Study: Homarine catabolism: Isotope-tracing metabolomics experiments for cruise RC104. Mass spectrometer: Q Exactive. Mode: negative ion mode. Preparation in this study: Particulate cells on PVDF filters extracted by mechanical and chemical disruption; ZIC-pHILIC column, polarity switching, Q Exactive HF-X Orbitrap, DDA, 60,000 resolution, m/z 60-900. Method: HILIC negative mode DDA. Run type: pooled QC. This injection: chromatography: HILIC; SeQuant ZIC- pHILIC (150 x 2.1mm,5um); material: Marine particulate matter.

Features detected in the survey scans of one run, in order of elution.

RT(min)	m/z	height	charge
4.83	171.067	4.8e4	-
4.83	97.039	4.6e4	-
4.83	159.066	4.5e4	-
4.83	138.066	4.3e4	-
4.83	95.024	4.1e4	-
4.83	186.078	3.7e4	-
4.83	146.071	2.6e4	-
4.83	108.019	2.2e4	-
4.83	273.917	2.1e4	-
4.83	180.071	2.0e4	-
4.83	123.019	1.8e4	-
4.86	80.010	9.5e4	-
4.86	211.279	9.0e4	-
4.86	61.036	3.9e4	-
4.86	212.122	3.5e4	-
4.86	161.913	2.6e4	-
4.86	167.952	2.3e4	-
4.86	163.075	1.9e4	-
4.86	196.170	1.7e4	-
4.88	212.874	8.4e4	-
4.88	212.130	7.7e4	-
4.88	61.990	7.6e4	-
4.88	235.953	2.3e4	-
4.88	149.060	1.5e4	-
4.89	145.051	7.6e4	-
4.89	111.055	6.5e4	-
4.89	62.984	6.0e4	-
4.89	136.050	5.7e4	-
4.89	129.018	5.1e4	-
4.89	65.997	5.1e4	-
4.89	92.049	3.8e4	-
4.89	134.071	3.8e4	-
4.89	124.050	3.5e4	-
4.89	162.066	2.1e4	-
4.89	125.034	2.1e4	-
4.92	82.028	5.5e4	-
4.92	61.036	4.1e4	-
4.92	212.026	2.6e4	-
4.92	117.927	2.5e4	-
4.92	61.001	2.4e4	-
